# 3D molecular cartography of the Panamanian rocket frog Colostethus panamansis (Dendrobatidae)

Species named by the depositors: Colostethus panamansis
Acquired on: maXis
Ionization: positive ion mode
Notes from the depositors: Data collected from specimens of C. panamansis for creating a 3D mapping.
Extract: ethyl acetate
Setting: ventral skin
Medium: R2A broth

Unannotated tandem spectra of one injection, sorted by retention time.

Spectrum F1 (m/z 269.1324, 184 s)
    95.077 10
    110.092 100
    113.094 7
    120.077 7
    141.090 12
    148.113 38
    149.113 13
    165.104 31
    165.134 14
    166.085 9
    167.090 7
    170.075 7
    175.128 8
    176.111 11
    178.066 10
    178.128 14
    183.146 18
    184.981 8
    193.147 22
    194.142 9
    196.122 16
    211.141 54
    212.150 10
    221.141 52
    222.142 10
    228.177 8
    239.193 7
    252.120 19

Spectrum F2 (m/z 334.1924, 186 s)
    102.072 13
    105.052 19
    110.094 7
    114.110 25
    116.056 9
    122.043 7
    129.125 6
    130.072 8
    148.084 28
    149.088 26
    153.095 7
    159.140 100
    160.147 14
    162.095 6
    167.043 6
    169.143 6
    176.118 7
    182.074 7
    186.107 6
    187.135 13
    199.117 7
    209.142 6
    224.063 6
    233.014 6
    274.110 6
    281.117 6
    297.154 7
    301.194 7

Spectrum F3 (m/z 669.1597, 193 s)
    97.044 8
    109.047 8
    112.069 28
    113.076 15
    115.059 7
    127.047 9
    127.063 6
    134.056 24
    145.073 18
    163.082 21
    173.036 6
    226.120 9
    228.050 6
    235.039 60
    236.045 7
    324.122 10
    325.159 7
    346.104 59
    347.103 16
    348.102 7
    365.191 8
    407.188 7
    420.144 9
    455.106 10
    473.147 8
    540.099 13
    622.137 100
    623.132 18

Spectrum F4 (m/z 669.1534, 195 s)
    99.001 14
    112.070 57
    134.057 49
    135.059 7
    145.075 20
    146.970 8
    163.086 19
    180.079 8
    189.118 10
    209.200 8
    226.123 16
    235.034 45
    236.038 8
    245.162 13
    248.115 10
    292.079 8
    325.160 13
    328.075 10
    346.103 100
    348.102 8
    364.111 8
    447.269 8
    473.133 11
    507.228 9
    525.054 8
    540.083 10
    545.343 8
    622.134 93

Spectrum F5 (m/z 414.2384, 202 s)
    112.098 7
    127.108 19
    129.085 9
    141.124 8
    143.106 19
    147.080 6
    147.102 28
    155.107 39
    156.111 7
    169.122 15
    171.105 36
    175.143 8
    189.118 21
    195.112 7
    198.161 14
    209.131 7
    226.156 13
    226.175 9
    241.120 7
    244.171 100
    245.171 19
    268.173 10
    269.171 8
    286.185 14
    301.204 24
    302.215 7
    330.211 7
    339.222 11

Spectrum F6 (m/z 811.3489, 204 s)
    115.104 9
    117.018 6
    127.065 5
    129.135 6
    134.055 6
    145.072 100
    163.088 48
    164.093 11
    174.086 5
    223.094 6
    271.140 5
    289.150 6
    325.166 73
    326.171 9
    342.167 5
    346.111 6
    403.652 6
    436.120 6
    439.235 5
    458.321 9
    531.251 6
    557.273 5
    573.243 9
    583.038 5
    603.291 8
    646.343 5
    672.272 5
    769.830 5

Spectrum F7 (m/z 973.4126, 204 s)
    145.076 50
    146.071 8
    148.085 4
    163.086 64
    214.155 6
    216.126 8
    223.133 4
    235.026 4
    244.173 5
    254.100 5
    261.141 5
    289.141 8
    314.712 7
    324.122 4
    325.166 100
    326.173 6
    333.235 5
    381.262 4
    396.101 5
    488.310 5
    517.353 5
    557.264 8
    707.059 5
    757.444 5
    770.445 6

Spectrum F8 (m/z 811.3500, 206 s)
    97.047 9
    112.067 7
    117.079 8
    127.060 29
    145.045 7
    145.073 89
    163.087 100
    164.093 21
    189.050 34
    190.033 8
    247.121 9
    259.133 9
    289.145 15
    325.116 7
    325.167 90
    328.186 9
    353.057 7
    414.193 7
    420.998 6
    469.231 7
    487.167 7
    534.081 7
    557.268 16
    570.214 7
    573.146 6
    576.263 7
    713.362 7
    745.363 7

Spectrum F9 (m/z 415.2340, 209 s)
    112.106 47
    115.107 20
    116.092 45
    127.109 27
    133.118 24
    155.106 26
    158.119 100
    167.111 25
    170.130 23
    175.148 69
    189.117 39
    195.107 22
    209.122 22
    211.144 20
    213.125 52
    226.156 18
    227.139 32
    241.124 42
    244.171 64
    253.140 17
    269.172 34
    286.182 28
    286.247 16
    287.182 20
    309.207 15
    380.214 22
    397.255 16
    398.259 17

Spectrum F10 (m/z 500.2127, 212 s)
    110.080 6
    128.091 8
    129.128 3
    193.174 3
    199.109 3
    216.027 3
    218.136 3
    220.134 6
    238.075 3
    256.181 4
    258.191 7
    259.953 3
    260.171 3
    297.152 3
    302.203 7
    303.212 5
    313.201 3
    320.210 4
    321.211 6
    327.198 3
    348.214 100
    349.218 23
    363.240 3
    366.228 11
    367.236 7
    394.205 3
    411.085 3
    464.245 3

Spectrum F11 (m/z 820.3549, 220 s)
    127.059 11
    145.072 44
    146.081 4
    163.086 48
    259.125 2
    260.148 3
    271.126 4
    289.141 10
    325.167 100
    326.178 13
    327.174 4
    342.197 3
    346.185 3
    387.291 3
    487.245 19
    488.234 4
    495.089 2
    525.446 3
    613.346 2
    622.715 3
    626.246 2
    643.963 2
    644.153 2
    649.348 6
    656.880 3
    728.295 2
    803.317 2
    811.403 2

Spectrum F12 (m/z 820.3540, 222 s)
    97.040 4
    97.077 3
    127.061 8
    145.073 42
    146.075 3
    163.086 42
    164.092 3
    271.129 4
    325.167 100
    326.169 20
    343.172 2
    346.117 2
    408.731 3
    419.258 3
    461.154 2
    473.231 3
    487.248 22
    488.247 4
    489.249 3
    500.230 3
    509.243 2
    524.089 2
    575.378 2
    649.328 4
    650.315 4
    794.338 3
    811.396 4
    811.488 3

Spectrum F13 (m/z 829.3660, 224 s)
    145.072 29
    163.085 38
    182.114 5
    185.072 6
    205.187 4
    211.107 5
    268.041 5
    301.110 4
    318.118 5
    325.170 100
    326.172 23
    327.168 9
    342.203 10
    343.145 5
    347.152 6
    362.232 4
    370.169 4
    399.160 4
    474.854 5
    487.240 6
    488.268 6
    524.203 4
    649.345 4
    650.338 5
    671.310 6
    689.311 5
    767.248 5
    812.387 5

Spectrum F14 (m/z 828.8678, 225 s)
    127.064 8
    144.814 5
    145.073 22
    163.087 49
    164.089 11
    214.981 5
    274.103 5
    289.141 12
    290.138 7
    325.167 100
    326.173 15
    342.198 9
    343.206 6
    347.150 12
    360.213 5
    386.146 6
    428.142 6
    455.344 5
    487.254 13
    488.248 5
    510.286 6
    525.647 5
    615.198 5
    622.131 9
    644.100 6
    650.310 6
    741.259 6
    758.351 8

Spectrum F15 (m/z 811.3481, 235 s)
    120.081 6
    127.063 8
    145.075 76
    146.080 9
    163.089 54
    164.090 5
    165.090 5
    189.158 8
    210.098 5
    226.195 6
    241.106 7
    286.181 5
    289.141 12
    290.145 6
    310.243 5
    325.170 100
    326.170 12
    327.185 9
    341.060 5
    365.225 6
    367.195 6
    385.149 5
    487.249 12
    518.315 5
    553.041 5
    622.147 19
    663.296 6
    811.359 7

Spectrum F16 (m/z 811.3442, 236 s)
    99.057 3
    127.059 3
    145.074 49
    146.080 3
    150.084 3
    163.089 45
    189.154 5
    199.185 3
    234.026 3
    271.132 3
    289.138 11
    319.226 3
    325.170 100
    326.170 11
    357.242 5
    397.234 3
    397.274 3
    448.197 3
    458.179 3
    487.239 9
    487.547 3
    606.346 3
    622.132 11
    650.330 2
    687.496 2
    715.310 3
    782.862 4
    808.493 4

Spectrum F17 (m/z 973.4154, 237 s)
    127.057 14
    127.110 8
    145.075 29
    163.087 52
    271.102 6
    271.127 8
    289.136 9
    307.158 6
    325.167 100
    326.174 5
    347.167 6
    399.288 8
    451.254 8
    452.809 8
    471.235 6
    541.180 5
    543.190 5
    547.236 9
    641.126 6
    757.212 5
    760.747 5
    842.415 5
    911.401 6

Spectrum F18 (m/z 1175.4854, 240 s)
    145.076 13
    163.084 18
    165.101 13
    237.135 15
    295.225 11
    325.167 100
    326.172 25
    327.168 28
    349.219 24
    487.239 21
    488.249 15
    499.347 12
    501.197 13
    574.370 13
    582.296 11
    588.350 14
    649.300 13
    649.347 14
    650.316 11
    921.536 12
    923.851 12
    1173.586 22

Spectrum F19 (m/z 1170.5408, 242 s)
    145.074 20
    163.087 32
    286.195 2
    289.137 7
    289.181 2
    307.152 3
    318.107 3
    325.166 100
    326.174 13
    327.169 5
    357.242 4
    362.243 2
    400.300 2
    423.036 2
    451.222 2
    487.197 3
    487.253 26
    579.234 3
    649.352 6
    778.097 3
    811.370 2
    857.737 2
    1092.494 4
    1107.617 2

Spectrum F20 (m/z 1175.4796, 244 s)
    145.074 17
    163.089 25
    188.140 8
    223.114 6
    325.166 100
    326.169 9
    327.174 20
    359.231 9
    396.758 8
    456.288 7
    482.282 7
    487.252 20
    500.361 6
    518.367 7
    535.246 6
    565.327 7
    1006.393 9
    1070.995 7
    1154.964 6
    1172.570 8
    1173.739 6

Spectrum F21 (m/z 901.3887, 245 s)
    127.059 6
    145.073 16
    146.079 3
    152.084 3
    163.088 34
    168.097 3
    274.124 3
    289.141 7
    297.115 3
    325.168 100
    326.169 17
    327.230 3
    328.176 6
    358.992 3
    472.306 3
    487.249 21
    489.248 4
    531.218 3
    607.375 3
    638.247 3
    649.336 10
    650.345 3
    675.285 4
    770.137 3
    784.221 3
    789.454 3
    792.366 4
    813.421 3

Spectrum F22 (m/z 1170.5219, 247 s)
    97.041 3
    127.060 4
    145.074 14
    163.086 47
    164.094 5
    182.106 4
    182.190 3
    214.105 4
    289.144 7
    290.149 3
    325.168 100
    326.169 27
    327.193 3
    349.202 3
    387.253 3
    415.200 3
    472.279 3
    484.251 3
    487.249 19
    488.246 5
    581.299 3
    619.159 3
    649.321 3
    650.340 5
    667.339 3
    675.127 3
    740.176 3
    757.453 3

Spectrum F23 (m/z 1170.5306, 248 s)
    127.067 3
    128.058 3
    129.054 3
    145.074 9
    163.089 19
    164.092 4
    181.100 5
    225.053 3
    237.116 3
    244.136 3
    272.134 3
    279.124 3
    289.142 7
    290.144 4
    325.170 100
    326.166 13
    327.185 4
    341.236 3
    343.187 3
    452.217 4
    487.248 22
    511.238 3
    597.337 4
    618.334 3
    649.334 6
    764.321 3
    809.813 3
    1103.974 3

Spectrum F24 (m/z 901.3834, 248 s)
    127.059 5
    127.083 3
    145.074 20
    146.081 4
    163.088 31
    244.136 4
    289.138 8
    290.145 3
    325.170 100
    326.172 8
    327.172 5
    418.301 4
    452.141 3
    487.250 20
    488.255 5
    509.229 4
    510.237 3
    581.136 3
    607.260 3
    649.337 8
    650.336 4
    671.301 3
    684.223 3
    721.544 3
    737.660 3
    763.241 3
    811.404 3
    820.287 3

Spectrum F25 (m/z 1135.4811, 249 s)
    145.073 33
    163.087 32
    164.089 6
    189.052 5
    238.136 5
    271.125 3
    289.138 7
    296.145 5
    301.213 4
    322.094 4
    325.167 100
    326.171 17
    332.128 3
    350.857 4
    415.203 4
    470.207 6
    472.314 3
    487.242 12
    489.246 4
    582.279 3
    589.128 3
    706.693 5
    714.251 4
    720.434 3
    863.746 4
    931.420 3
    973.485 3
    987.970 4

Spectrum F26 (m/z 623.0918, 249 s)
    126.012 4
    269.983 6
    287.999 5
    289.990 7
    290.977 5
    291.988 5
    310.003 4
    330.013 5
    332.010 10
    334.005 5
    352.020 10
    354.015 6
    374.027 5
    394.037 28
    396.036 4
    414.048 12
    416.043 15
    456.065 20
    458.061 8
    476.075 27
    478.070 42
    479.065 4
    540.097 100
    541.097 13
    558.110 31
    559.115 5

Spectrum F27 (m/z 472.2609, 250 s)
    115.104 16
    129.088 8
    129.122 13
    130.071 16
    148.085 18
    170.074 9
    181.126 17
    187.102 26
    205.116 48
    206.125 9
    208.145 9
    209.127 64
    215.142 14
    223.158 10
    226.153 20
    240.185 27
    244.179 7
    251.157 14
    252.154 14
    268.185 59
    284.173 10
    286.205 18
    291.157 8
    297.220 10
    308.189 24
    343.230 100
    344.233 21
    413.246 7

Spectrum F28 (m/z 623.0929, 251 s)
    269.983 6
    287.996 5
    289.993 7
    290.978 5
    330.011 5
    332.010 15
    352.019 10
    374.027 6
    394.038 26
    396.033 4
    414.047 17
    416.044 13
    456.065 23
    458.061 6
    476.076 24
    478.070 38
    479.072 5
    540.097 100
    541.100 12
    558.111 33
    559.114 4

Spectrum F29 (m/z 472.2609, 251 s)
    112.106 24
    113.087 13
    115.105 40
    129.092 10
    130.068 14
    140.106 11
    148.084 25
    152.106 16
    170.072 26
    181.130 26
    187.103 41
    205.117 73
    208.148 21
    209.131 100
    210.130 14
    223.159 9
    226.154 27
    240.185 28
    251.157 39
    268.186 53
    269.191 10
    280.187 10
    286.203 19
    297.218 16
    301.196 13
    308.185 30
    343.232 93
    344.216 16

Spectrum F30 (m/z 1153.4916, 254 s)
    132.056 5
    145.071 29
    146.075 6
    163.087 36
    181.101 4
    217.121 6
    244.123 4
    289.143 10
    300.124 4
    325.168 100
    326.173 21
    343.184 7
    357.246 4
    431.225 4
    472.291 6
    487.261 10
    554.123 4
    586.979 4
    644.237 4
    649.336 4
    677.305 5
    683.677 5
    796.774 5
    901.503 4
    911.467 4
    950.811 6
    1071.528 5
    1101.078 6

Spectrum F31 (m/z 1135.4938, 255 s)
    127.057 5
    145.074 30
    146.075 8
    163.087 31
    181.102 4
    228.079 3
    231.092 4
    234.147 3
    273.127 3
    289.145 6
    325.167 100
    326.179 16
    331.108 4
    343.163 3
    434.186 3
    436.240 3
    448.248 3
    452.273 3
    472.308 6
    480.300 3
    487.251 6
    513.209 3
    520.332 3
    649.316 3
    764.298 3
    799.127 3
    901.426 3
    1024.488 3

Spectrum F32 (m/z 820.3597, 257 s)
    127.060 12
    145.074 26
    163.088 36
    261.127 5
    267.098 6
    276.180 7
    289.139 11
    314.124 6
    325.163 100
    326.169 7
    327.183 11
    346.101 6
    402.768 6
    413.267 6
    444.756 6
    487.258 15
    489.249 6
    507.222 7
    519.209 6
    574.247 6
    622.117 7
    647.073 6
    664.788 7
    675.189 9
    683.759 6
    690.693 6
    706.106 6
    717.302 6

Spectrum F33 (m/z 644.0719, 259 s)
    242.098 6
    249.913 5
    252.921 8
    263.109 7
    267.940 6
    270.941 7
    285.941 23
    286.958 11
    288.955 11
    303.061 5
    303.953 7
    347.909 19
    349.938 5
    350.918 8
    352.219 6
    352.925 7
    365.920 100
    367.942 7
    368.936 15
    370.929 5
    376.869 6
    378.741 6
    400.794 5
    427.738 8
    445.898 21
    452.257 7
    475.952 5
    507.261 5

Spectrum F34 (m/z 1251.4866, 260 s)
    145.076 8
    146.074 5
    163.087 28
    163.889 5
    188.115 6
    196.996 5
    242.165 5
    254.119 5
    289.135 6
    301.178 5
    325.169 100
    326.175 15
    370.117 7
    413.244 5
    438.113 5
    452.231 6
    467.886 7
    487.248 41
    488.252 5
    556.984 5
    565.891 6
    570.875 5
    579.273 5
    588.999 5
    615.306 6
    649.330 10
    663.873 10
    854.879 5

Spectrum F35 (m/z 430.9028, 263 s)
    100.056 5
    127.106 9
    136.947 3
    148.082 4
    155.106 14
    156.110 5
    170.123 4
    187.080 3
    187.142 10
    190.992 12
    191.056 4
    198.161 5
    208.137 5
    234.948 40
    244.172 4
    252.961 38
    260.239 4
    270.976 100
    271.090 3
    272.981 5
    283.196 8
    284.698 4
    288.993 15
    332.948 5
    335.715 4
    350.953 28
    368.967 5
    373.240 8

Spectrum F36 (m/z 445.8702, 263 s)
    148.085 5
    152.142 7
    153.068 19
    169.129 5
    171.106 9
    172.982 8
    173.030 6
    186.101 7
    188.221 5
    216.947 7
    243.161 7
    248.175 7
    249.144 8
    249.915 39
    250.925 10
    252.925 7
    252.951 8
    255.015 5
    267.927 52
    268.935 42
    269.934 7
    270.973 9
    283.935 7
    285.944 100
    311.880 6
    312.142 6
    347.905 6
    365.925 29

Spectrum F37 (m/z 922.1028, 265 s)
    99.000 18
    112.069 7
    145.065 7
    163.087 10
    196.992 24
    240.958 7
    289.148 8
    292.979 8
    316.993 8
    325.170 44
    325.245 7
    326.169 11
    331.260 11
    332.939 22
    336.223 7
    343.173 7
    350.956 76
    356.972 10
    368.958 7
    416.925 10
    430.933 100
    445.907 8
    448.951 8
    452.980 7
    528.929 23
    531.379 9
    573.343 8
    630.192 9

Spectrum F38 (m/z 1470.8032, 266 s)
    99.001 6
    196.994 100
    201.121 4
    218.985 3
    230.943 3
    294.128 3
    294.989 54
    296.997 4
    330.120 3
    373.270 4
    391.225 5
    392.982 73
    394.982 7
    490.974 64
    588.971 44
    590.966 3
    686.961 30
    708.509 4
    784.947 21
    786.981 4
    864.222 3
    872.996 4
    880.142 3
    882.965 8
    980.922 9
    1078.950 7
    1274.952 3
    1372.941 4

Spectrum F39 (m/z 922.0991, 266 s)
    109.042 7
    136.969 9
    142.970 6
    163.074 7
    163.093 8
    189.160 11
    196.995 14
    261.085 9
    270.988 9
    278.129 7
    284.209 10
    325.167 34
    326.158 8
    327.172 8
    332.941 40
    350.952 34
    430.934 100
    432.249 7
    432.930 7
    448.942 11
    454.925 6
    528.915 14
    532.054 7
    532.934 8
    533.929 7
    572.370 6
    632.024 10
    632.205 6

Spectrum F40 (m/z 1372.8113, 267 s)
    100.961 4
    117.011 6
    196.992 60
    283.115 5
    294.990 95
    392.982 100
    394.944 4
    394.992 7
    490.975 88
    492.152 4
    492.971 7
    495.328 5
    577.089 6
    588.919 5
    588.967 63
    634.309 6
    664.296 5
    668.296 4
    686.931 4
    686.972 10
    687.318 5
    733.821 5
    735.776 4
    784.960 10
    799.314 5
    882.969 7
    980.932 5
    1336.853 4

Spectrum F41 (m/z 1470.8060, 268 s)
    99.001 8
    185.128 7
    196.993 92
    198.999 5
    294.986 90
    309.933 5
    312.002 4
    390.217 4
    392.981 93
    393.129 5
    490.977 100
    491.099 4
    492.979 10
    586.224 4
    588.970 45
    589.147 4
    590.965 7
    686.966 66
    687.055 5
    687.951 4
    784.963 28
    786.962 6
    882.958 10
    980.914 5
    981.442 4
    1078.911 4
    1078.956 5
    1176.938 6

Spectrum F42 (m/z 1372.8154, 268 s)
    99.003 8
    130.880 5
    168.834 5
    196.993 100
    198.996 3
    292.213 12
    294.988 76
    296.991 9
    299.081 5
    392.981 89
    393.043 5
    456.286 3
    490.974 47
    491.043 3
    492.981 5
    580.083 3
    583.703 3
    588.965 29
    590.970 5
    610.960 4
    686.962 24
    784.952 9
    786.292 4
    882.923 11
    883.236 4
    919.016 3
    980.932 4
    1078.922 4

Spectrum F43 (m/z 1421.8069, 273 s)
    196.994 100
    197.992 4
    198.996 5
    294.986 75
    296.989 7
    381.108 8
    392.980 70
    490.974 56
    536.897 4
    578.258 5
    578.769 5
    588.970 35
    593.096 5
    634.907 4
    641.897 7
    671.181 5
    686.963 27
    687.034 5
    689.699 4
    698.134 5
    735.375 5
    742.207 4
    784.957 21
    882.951 12
    980.952 8
    1078.948 5
    1080.964 4
    1176.960 4

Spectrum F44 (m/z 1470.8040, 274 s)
    185.123 2
    186.129 2
    196.817 2
    196.964 3
    196.995 67
    199.001 4
    215.010 3
    283.109 4
    294.988 76
    392.982 100
    394.985 2
    446.904 2
    490.974 79
    492.985 4
    512.948 3
    588.965 50
    590.980 5
    685.275 3
    686.968 30
    783.974 3
    784.950 32
    882.944 18
    904.967 2
    978.762 2
    980.937 10
    1002.922 2
    1078.944 10
    1176.937 2

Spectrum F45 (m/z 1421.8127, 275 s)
    196.993 100
    294.990 60
    381.119 5
    392.979 57
    394.983 3
    490.912 3
    490.977 47
    492.964 4
    577.099 4
    588.968 27
    590.979 4
    641.896 10
    655.076 5
    675.106 3
    684.485 3
    686.969 22
    704.001 4
    739.877 4
    757.313 3
    784.952 12
    786.961 3
    871.077 3
    882.957 10
    884.952 5
    980.976 4
    1071.968 3
    1078.936 5
    1272.664 3

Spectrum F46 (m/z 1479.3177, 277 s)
    99.000 5
    196.995 97
    199.009 6
    294.954 9
    294.990 100
    392.981 49
    404.293 6
    410.011 10
    414.955 5
    490.985 28
    508.011 10
    510.009 6
    588.971 29
    605.999 8
    610.951 16
    648.713 6
    686.962 8
    704.009 9
    708.933 8
    784.949 9
    801.966 5
    801.999 7
    890.761 6
    899.973 11
    908.922 6
    984.941 5
    1078.968 6
    1100.921 8

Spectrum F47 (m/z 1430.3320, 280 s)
    196.993 100
    218.969 7
    283.124 8
    294.987 55
    317.148 8
    392.984 45
    414.965 11
    490.976 33
    492.985 7
    507.997 7
    509.266 6
    512.982 6
    555.114 6
    588.973 29
    605.999 15
    626.926 7
    641.906 10
    648.916 5
    686.961 10
    708.934 9
    801.964 9
    806.941 5
    808.911 9
    882.937 14
    904.911 7
    980.986 7
    990.954 8
    1095.932 8

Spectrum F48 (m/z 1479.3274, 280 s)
    99.000 18
    185.126 9
    196.995 100
    261.087 8
    283.113 12
    294.989 64
    381.107 12
    392.983 31
    410.013 12
    414.957 7
    438.184 5
    490.978 41
    508.008 12
    580.101 5
    588.975 16
    606.007 15
    610.951 17
    660.094 6
    686.955 15
    698.026 5
    703.975 7
    710.953 7
    784.944 6
    801.969 5
    806.940 6
    899.980 6
    904.916 13
    980.931 6

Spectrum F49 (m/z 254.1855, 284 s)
    98.080 5
    122.119 3
    125.092 16
    166.162 9
    167.145 41
    168.145 2
    194.161 24
    195.145 100
    196.148 17
    209.177 2
    237.174 5

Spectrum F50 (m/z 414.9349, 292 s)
    120.986 100
    127.107 4
    136.033 3
    139.001 3
    141.122 4
    143.142 3
    149.083 12
    155.111 12
    169.128 4
    171.108 7
    183.103 3
    212.139 3
    218.977 16
    226.158 7
    239.876 3
    244.171 23
    245.154 3
    245.187 4
    254.996 9
    256.982 6
    298.147 4
    301.202 4
    311.223 4
    312.237 3
    318.956 6
    336.963 15
    339.220 3
    397.244 4

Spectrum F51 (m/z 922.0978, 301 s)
    136.961 18
    163.085 48
    196.998 19
    212.137 15
    228.204 14
    271.118 16
    325.160 28
    326.178 15
    346.108 12
    349.736 14
    350.957 11
    359.071 14
    374.656 11
    417.923 17
    430.937 100
    445.895 18
    450.782 13
    473.283 12
    516.224 14
    527.239 10
    527.312 15
    528.042 11
    530.146 11
    534.888 13
    566.046 18
    629.429 11
    630.452 11
    649.348 13
